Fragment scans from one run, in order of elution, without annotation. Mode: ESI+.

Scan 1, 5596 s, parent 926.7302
mass | Relative
46.065 | 44
47.067 | 3
74.096 | 3
926.728 | 100

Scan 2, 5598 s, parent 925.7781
mass | Relative
46.065 | 100
47.069 | 6
645.482 | 1

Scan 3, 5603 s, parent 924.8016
mass | Relative
46.066 | 100
924.798 | 11

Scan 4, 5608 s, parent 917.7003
mass | Relative
185.908 | 1
195.098 | 1
486.495 | 1
617.513 | 1
781.542 | 1
849.546 | 1
872.831 | 1
899.846 | 1
917.699 | 100

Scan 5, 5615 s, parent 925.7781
mass | Relative
46.065 | 100
47.068 | 4
74.097 | 2

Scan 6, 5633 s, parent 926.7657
mass | Relative
46.065 | 100
47.068 | 8
74.096 | 5
75.100 | 2
135.114 | 2
277.210 | 1
324.998 | 1
621.488 | 1
646.477 | 1

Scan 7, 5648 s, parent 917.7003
mass | Relative
88.113 | 2
636.794 | 1
644.527 | 1
782.559 | 1
860.405 | 1
917.698 | 100

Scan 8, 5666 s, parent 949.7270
mass | Relative
46.065 | 11
55.056 | 4
70.064 | 3
91.052 | 2
121.050 | 26
122.044 | 1
143.084 | 1
362.922 | 1
608.876 | 1
652.524 | 1
653.552 | 1
770.768 | 1
839.753 | 1
861.495 | 1
891.716 | 1
912.552 | 1
932.736 | 1
949.723 | 100

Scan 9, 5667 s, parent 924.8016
mass | Relative
46.066 | 100
47.068 | 1
924.798 | 10

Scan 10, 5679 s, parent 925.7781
mass | Relative
45.046 | 2
46.066 | 100
47.069 | 9
550.481 | 1
645.489 | 2
891.706 | 1

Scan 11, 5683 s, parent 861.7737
mass | Relative
46.065 | 11
158.963 | 3
251.241 | 2
264.269 | 8
284.284 | 3
339.160 | 6
517.850 | 3
547.464 | 2
550.479 | 5
560.470 | 3
574.488 | 3
575.495 | 4
580.526 | 5
600.501 | 2
602.479 | 6
843.829 | 24
850.517 | 4
861.771 | 100

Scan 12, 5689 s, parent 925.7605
mass | Relative
46.065 | 100
74.097 | 3
97.052 | 1
203.177 | 2
330.754 | 1
339.286 | 1
598.481 | 3
781.540 | 2
835.006 | 3
857.560 | 1
858.213 | 1
907.813 | 2
907.863 | 3
916.620 | 2

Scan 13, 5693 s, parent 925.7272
mass | Relative
46.066 | 46
47.069 | 3
55.055 | 1
79.052 | 1
97.039 | 1
351.230 | 1
576.622 | 1
604.498 | 1
619.469 | 1
643.467 | 2
647.501 | 1
722.810 | 1
824.661 | 1
891.529 | 1
907.862 | 1
925.723 | 100

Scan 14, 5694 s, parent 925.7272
mass | Relative
46.065 | 36
47.071 | 2
71.072 | 2
97.047 | 1
98.058 | 1
263.244 | 1
293.210 | 2
553.912 | 1
597.470 | 1
602.524 | 1
790.765 | 1
925.721 | 100

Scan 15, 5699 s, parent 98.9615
mass | Relative
41.040 | 1
53.939 | 5
55.054 | 12
55.934 | 2
58.064 | 22
70.940 | 17
80.972 | 100
82.062 | 31

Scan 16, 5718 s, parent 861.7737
mass | Relative
46.066 | 5
236.232 | 5
261.221 | 4
264.233 | 6
339.931 | 5
394.754 | 4
512.870 | 3
561.466 | 6
562.481 | 3
564.499 | 6
587.583 | 3
631.301 | 3
691.508 | 3
733.599 | 4
831.657 | 3
843.836 | 6
852.540 | 5
861.772 | 100

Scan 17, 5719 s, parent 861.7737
mass | Relative
46.065 | 15
528.215 | 7
545.328 | 2
567.400 | 2
576.223 | 2
587.580 | 4
603.528 | 5
676.496 | 2
725.552 | 9
793.965 | 7
802.527 | 5
802.581 | 3
829.695 | 3
843.832 | 6
844.284 | 3
844.737 | 6
844.798 | 5
861.771 | 100

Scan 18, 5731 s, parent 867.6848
mass | Relative
81.072 | 1
184.067 | 1
328.688 | 1
431.116 | 1
632.190 | 1
867.683 | 100

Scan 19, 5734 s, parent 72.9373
mass | Relative
43.018 | 53
43.054 | 13
44.050 | 54
44.080 | 2
44.996 | 2
45.033 | 100
45.066 | 2
46.067 | 12
55.935 | 86
55.967 | 2
57.034 | 6
58.063 | 11
72.936 | 80

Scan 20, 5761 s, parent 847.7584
mass | Relative
263.234 | 7
264.239 | 6
314.275 | 6
547.469 | 22
548.474 | 39
549.485 | 58
550.489 | 96
551.493 | 9
573.487 | 32
574.491 | 63
575.502 | 34
576.504 | 67
577.514 | 13
578.520 | 14
601.520 | 11
602.522 | 32
830.731 | 17
847.756 | 100

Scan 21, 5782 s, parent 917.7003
mass | Relative
88.113 | 2
201.089 | 2
226.950 | 2
252.196 | 1
271.929 | 2
298.967 | 2
416.957 | 1
442.211 | 1
558.841 | 1
633.211 | 1
709.008 | 2
781.551 | 2
829.745 | 2
852.687 | 1
917.700 | 100

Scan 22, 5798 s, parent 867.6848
mass | Relative
139.108 | 2
158.963 | 2
430.906 | 1
447.337 | 1
625.519 | 2
650.777 | 1
726.079 | 3
789.471 | 1
792.063 | 2
799.808 | 1
867.683 | 100

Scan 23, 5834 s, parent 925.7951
mass | Relative
46.065 | 100
47.069 | 6
71.060 | 1
327.002 | 2
369.350 | 1
925.798 | 16

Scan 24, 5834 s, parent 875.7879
mass | Relative
46.065 | 100
47.068 | 4
59.059 | 1
95.085 | 2
149.130 | 1
280.896 | 1
337.267 | 1
573.488 | 2
574.485 | 2
575.495 | 5
576.502 | 2
577.509 | 3
578.517 | 4
602.519 | 2
603.523 | 3
604.520 | 3
808.573 | 2
875.785 | 12

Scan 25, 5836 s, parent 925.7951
mass | Relative
46.066 | 100
47.068 | 5
104.106 | 1
909.778 | 1
925.799 | 10

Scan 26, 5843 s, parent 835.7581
mass | Relative
95.083 | 12
535.469 | 53
536.476 | 100
537.482 | 20
538.478 | 12
549.484 | 15
550.493 | 61
551.494 | 9
561.484 | 26
562.491 | 36
563.501 | 42
564.506 | 65
575.506 | 18
576.505 | 40
578.521 | 13
590.518 | 33
604.534 | 16
835.759 | 83

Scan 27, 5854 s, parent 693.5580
mass | Relative
325.212 | 10
326.218 | 1
686.825 | 1
693.557 | 100

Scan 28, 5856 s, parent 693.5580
mass | Relative
325.213 | 12
326.217 | 1
341.261 | 1
693.556 | 100

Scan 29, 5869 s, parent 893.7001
mass | Relative
162.135 | 1
209.076 | 1
476.835 | 1
477.449 | 1
553.189 | 1
566.877 | 1
579.532 | 1
609.884 | 1
746.072 | 1
753.580 | 1
825.728 | 1
825.985 | 1
863.694 | 1
877.745 | 1
893.699 | 100

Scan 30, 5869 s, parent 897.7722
mass | Relative
203.179 | 11
204.182 | 7
269.225 | 15
270.228 | 6
287.236 | 21
288.239 | 14
313.273 | 9
314.278 | 6
338.278 | 6
575.503 | 40
576.506 | 83
577.511 | 11
599.502 | 9
600.507 | 18
623.502 | 9
624.505 | 23
880.745 | 26
897.772 | 100

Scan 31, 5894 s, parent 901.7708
mass | Relative
46.065 | 100
47.069 | 3

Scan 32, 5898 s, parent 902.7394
mass | Relative
46.066 | 85
47.069 | 8
74.095 | 1
600.497 | 2
902.728 | 100

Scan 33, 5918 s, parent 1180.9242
mass | Relative
44.050 | 7
57.069 | 5
81.069 | 5
93.069 | 3
117.070 | 5
142.029 | 5
156.095 | 5
165.088 | 5
361.272 | 43
362.278 | 3
392.293 | 30
484.281 | 6
570.385 | 9
611.537 | 8
612.544 | 3
752.559 | 100
753.563 | 20
1180.917 | 98

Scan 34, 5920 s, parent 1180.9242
mass | Relative
55.054 | 2
142.027 | 2
151.145 | 3
165.088 | 3
263.274 | 2
269.227 | 5
361.272 | 20
392.294 | 29
466.321 | 3
570.389 | 2
611.536 | 9
612.542 | 4
752.556 | 100
752.674 | 2
753.559 | 16
753.747 | 2
878.707 | 2
1180.922 | 89

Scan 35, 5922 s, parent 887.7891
mass | Relative
264.270 | 4
317.246 | 4
341.299 | 4
460.239 | 2
539.346 | 4
575.504 | 4
576.503 | 3
586.582 | 3
600.505 | 3
613.516 | 2
613.615 | 2
627.522 | 3
628.531 | 3
736.163 | 3
855.730 | 5
869.851 | 7
870.853 | 7
887.787 | 100

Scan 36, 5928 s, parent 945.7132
mass | Relative
90.054 | 2
90.091 | 6
90.976 | 2
119.085 | 1
131.087 | 2
293.225 | 1
295.239 | 1
311.240 | 1
339.290 | 1
600.504 | 1
601.519 | 5
625.510 | 4
647.497 | 2
877.725 | 100
878.726 | 23
929.762 | 2
935.214 | 1
945.723 | 2

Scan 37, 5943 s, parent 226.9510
mass | Relative
61.038 | 14
73.041 | 33
83.082 | 3
90.977 | 100
91.011 | 1
109.101 | 19
112.110 | 4
119.035 | 5
151.005 | 29
151.060 | 1
156.036 | 15
157.098 | 4

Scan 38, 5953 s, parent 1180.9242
mass | Relative
44.050 | 9
55.054 | 3
142.027 | 4
165.087 | 2
200.156 | 2
203.179 | 3
263.273 | 3
289.289 | 2
361.269 | 13
392.291 | 30
484.277 | 6
570.390 | 2
611.539 | 13
613.557 | 2
737.511 | 4
752.555 | 100
753.561 | 20
1180.918 | 78

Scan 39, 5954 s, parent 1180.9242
mass | Relative
85.063 | 4
91.051 | 2
105.070 | 5
121.103 | 4
142.022 | 2
361.162 | 2
361.271 | 14
392.291 | 20
429.372 | 2
484.278 | 2
569.127 | 3
570.391 | 6
611.537 | 22
613.557 | 3
752.395 | 3
752.555 | 100
753.560 | 11
1180.918 | 72

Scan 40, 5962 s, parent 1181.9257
mass | Relative
124.083 | 12
142.026 | 4
216.142 | 5
326.319 | 7
361.274 | 44
362.273 | 6
392.288 | 10
393.295 | 18
484.269 | 7
570.381 | 10
611.543 | 11
612.549 | 7
750.533 | 4
752.556 | 44
753.559 | 85
1042.016 | 5
1052.546 | 4
1181.922 | 100

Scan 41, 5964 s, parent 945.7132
mass | Relative
90.091 | 11
91.093 | 2
159.115 | 1
187.151 | 1
215.157 | 3
226.947 | 2
287.230 | 2
293.186 | 2
601.513 | 5
625.511 | 6
649.502 | 2
673.523 | 2
871.669 | 2
877.723 | 100
877.912 | 1
878.724 | 21
929.761 | 2
945.722 | 3

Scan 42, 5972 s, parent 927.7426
mass | Relative
60.081 | 1
72.081 | 2
73.085 | 3
74.097 | 53
96.881 | 1
97.063 | 3
293.866 | 2
558.838 | 1
577.518 | 2
595.461 | 1
641.509 | 1
645.829 | 1
651.522 | 3
655.768 | 1
750.321 | 1
786.462 | 1
867.711 | 1
927.738 | 100

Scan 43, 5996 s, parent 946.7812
mass | Relative
67.055 | 6
69.068 | 5
71.085 | 4
189.126 | 8
269.225 | 8
287.237 | 13
311.226 | 7
339.290 | 9
363.289 | 4
601.516 | 15
623.498 | 9
625.515 | 17
647.487 | 5
878.728 | 100
879.733 | 15
911.745 | 6
929.762 | 5
946.782 | 49

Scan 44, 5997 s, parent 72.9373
mass | Relative
41.038 | 6
42.034 | 22
42.055 | 2
44.011 | 4
44.050 | 44
44.080 | 1
45.034 | 38
45.051 | 7
46.065 | 20
55.935 | 32
58.040 | 13
72.937 | 100

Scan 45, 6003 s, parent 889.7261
mass | Relative
46.065 | 13
74.094 | 1
90.974 | 3
227.951 | 1
448.095 | 2
456.335 | 1
585.267 | 1
618.822 | 2
621.482 | 1
683.080 | 1
685.840 | 1
872.746 | 1
889.724 | 100

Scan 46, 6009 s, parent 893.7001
mass | Relative
263.235 | 1
405.076 | 1
501.273 | 1
614.628 | 1
743.420 | 1
846.749 | 1
871.000 | 1
893.698 | 100

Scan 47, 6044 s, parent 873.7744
mass | Relative
243.209 | 10
244.213 | 4
261.220 | 21
262.223 | 10
313.272 | 5
573.485 | 18
574.489 | 42
575.498 | 15
576.504 | 22
577.517 | 31
578.521 | 68
599.503 | 19
600.505 | 54
601.511 | 4
602.523 | 5
838.736 | 5
856.745 | 28
873.772 | 100

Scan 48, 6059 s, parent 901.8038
mass | Relative
46.065 | 100
47.068 | 7
427.832 | 1
602.515 | 1
604.526 | 1
901.802 | 10

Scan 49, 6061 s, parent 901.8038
mass | Relative
46.065 | 100
47.068 | 1
60.079 | 1
287.235 | 2
411.303 | 1
601.514 | 2
866.595 | 1

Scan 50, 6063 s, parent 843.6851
mass | Relative
101.059 | 1
408.231 | 1
437.357 | 1
563.572 | 1
601.522 | 1
703.578 | 1
787.706 | 1
796.990 | 1
823.825 | 1
841.599 | 1
843.684 | 100

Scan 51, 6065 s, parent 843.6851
mass | Relative
283.111 | 1
295.185 | 1
367.234 | 1
378.907 | 3
488.865 | 1
527.476 | 2
547.474 | 1
547.493 | 1
563.506 | 1
573.440 | 1
601.504 | 1
601.556 | 1
639.183 | 1
690.983 | 1
746.831 | 1
748.772 | 1
797.991 | 1
843.683 | 100

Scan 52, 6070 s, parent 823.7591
mass | Relative
57.070 | 3
95.086 | 1
521.456 | 1
522.458 | 2
523.471 | 35
524.474 | 70
525.477 | 5
549.486 | 41
550.491 | 100
551.498 | 14
552.506 | 17
553.509 | 1
577.518 | 25
578.522 | 52
579.525 | 3
606.555 | 3
806.731 | 1
823.756 | 42

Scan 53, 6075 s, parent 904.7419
mass | Relative
55.055 | 2
100.112 | 59
101.116 | 1
562.490 | 1
602.527 | 1
623.498 | 1
624.508 | 1
904.742 | 100

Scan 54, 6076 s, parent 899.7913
mass | Relative
46.066 | 71
95.084 | 3
111.118 | 4
125.092 | 3
245.227 | 4
261.221 | 6
263.233 | 6
264.237 | 3
339.289 | 4
599.501 | 26
600.505 | 66
601.515 | 43
602.521 | 84
603.525 | 12
864.752 | 4
882.759 | 36
883.766 | 4
899.787 | 100

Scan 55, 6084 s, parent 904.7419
mass | Relative
55.054 | 1
100.112 | 17
904.743 | 100

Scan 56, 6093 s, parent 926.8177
mass | Relative
46.065 | 100
47.069 | 1
926.817 | 12

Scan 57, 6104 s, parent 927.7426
mass | Relative
46.066 | 100
47.069 | 4
645.472 | 1
927.739 | 99

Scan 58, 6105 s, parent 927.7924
mass | Relative
46.065 | 100
47.069 | 5

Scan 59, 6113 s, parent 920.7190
mass | Relative
258.285 | 2
717.799 | 1
762.178 | 1
784.766 | 1
784.926 | 1
903.817 | 1
920.718 | 100

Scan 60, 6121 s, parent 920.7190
mass | Relative
191.173 | 2
444.888 | 1
601.505 | 1
707.054 | 1
853.250 | 2
872.122 | 1
920.717 | 100

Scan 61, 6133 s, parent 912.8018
mass | Relative
69.043 | 3
175.145 | 1
197.113 | 2
262.252 | 3
264.267 | 17
340.289 | 2
572.849 | 1
587.499 | 2
597.478 | 1
612.611 | 2
614.620 | 7
615.627 | 2
640.810 | 2
760.621 | 2
881.763 | 2
894.857 | 43
895.861 | 8
912.800 | 100

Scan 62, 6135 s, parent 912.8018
mass | Relative
263.232 | 1
264.264 | 10
265.268 | 1
491.226 | 1
553.307 | 1
590.519 | 2
601.517 | 2
612.603 | 1
614.625 | 7
632.620 | 4
690.834 | 2
863.741 | 1
886.788 | 1
894.666 | 2
894.864 | 56
895.750 | 1
895.861 | 17
912.798 | 100

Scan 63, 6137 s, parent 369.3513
mass | Relative
71.085 | 20
81.070 | 30
83.086 | 18
95.085 | 49
97.101 | 25
109.101 | 37
121.101 | 15
123.117 | 20
135.116 | 31
147.117 | 72
149.132 | 30
161.132 | 51
179.179 | 16
189.161 | 18
193.194 | 16
203.179 | 18
205.193 | 19
369.348 | 100

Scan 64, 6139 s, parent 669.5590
mass | Relative
100.113 | 7
109.101 | 3
301.212 | 13
311.903 | 1
370.358 | 1
385.856 | 6
396.836 | 1
418.844 | 1
480.257 | 1
515.237 | 6
582.234 | 2
589.208 | 1
665.142 | 1
669.555 | 100

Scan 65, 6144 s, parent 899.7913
mass | Relative
81.070 | 2
95.086 | 2
261.219 | 3
263.235 | 5
264.240 | 2
337.271 | 1
338.277 | 1
339.288 | 1
599.503 | 25
600.506 | 54
601.518 | 44
602.522 | 97
603.526 | 7
604.537 | 3
864.752 | 2
882.762 | 34
883.766 | 4
899.790 | 100

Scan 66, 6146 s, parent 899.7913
mass | Relative
81.069 | 2
261.219 | 3
262.225 | 2
263.235 | 5
264.240 | 2
337.272 | 3
339.288 | 2
340.289 | 2
599.502 | 28
600.505 | 55
601.517 | 43
602.521 | 88
603.526 | 8
604.537 | 3
864.750 | 2
882.761 | 35
883.765 | 4
899.788 | 100

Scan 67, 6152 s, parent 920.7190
mass | Relative
40.961 | 2
147.067 | 1
216.923 | 1
283.223 | 2
362.922 | 1
662.201 | 1
920.716 | 100

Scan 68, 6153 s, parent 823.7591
mass | Relative
83.086 | 6
86.101 | 5
99.119 | 8
313.274 | 13
521.453 | 13
522.464 | 20
523.468 | 25
524.476 | 55
549.484 | 39
550.491 | 100
551.503 | 16
552.502 | 30
577.515 | 28
578.521 | 48
579.515 | 7
606.549 | 17
620.839 | 4
823.758 | 41

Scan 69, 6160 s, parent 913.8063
mass | Relative
167.028 | 6
264.263 | 7
265.266 | 9
491.283 | 4
524.823 | 3
579.549 | 4
590.511 | 3
599.484 | 4
600.510 | 6
615.627 | 9
689.517 | 2
725.963 | 2
801.748 | 5
810.247 | 3
824.573 | 6
895.863 | 42
896.864 | 8
913.803 | 100

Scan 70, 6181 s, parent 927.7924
mass | Relative
46.065 | 100
47.069 | 5

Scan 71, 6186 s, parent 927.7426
mass | Relative
46.065 | 81
47.069 | 4
560.881 | 1
927.738 | 100

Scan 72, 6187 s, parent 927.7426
mass | Relative
46.065 | 71
47.069 | 1
226.950 | 1
473.830 | 1
927.739 | 100

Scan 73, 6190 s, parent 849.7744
mass | Relative
46.065 | 5
186.219 | 4
549.487 | 43
550.490 | 100
551.500 | 16
552.508 | 7
575.503 | 26
576.506 | 39
577.516 | 27
578.473 | 4
578.520 | 36
579.522 | 4
590.523 | 4
603.535 | 12
604.532 | 34
781.565 | 5
832.750 | 4
849.771 | 67

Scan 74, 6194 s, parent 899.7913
mass | Relative
69.069 | 3
81.069 | 2
261.221 | 9
262.222 | 3
263.237 | 4
339.287 | 4
576.509 | 3
599.504 | 33
600.506 | 80
601.516 | 26
602.521 | 37
603.533 | 17
604.536 | 32
605.537 | 3
864.747 | 5
882.760 | 32
883.764 | 5
899.788 | 100

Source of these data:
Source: Homo sapiens
Acquired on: 6545 Q-TOF LC/MS
Title: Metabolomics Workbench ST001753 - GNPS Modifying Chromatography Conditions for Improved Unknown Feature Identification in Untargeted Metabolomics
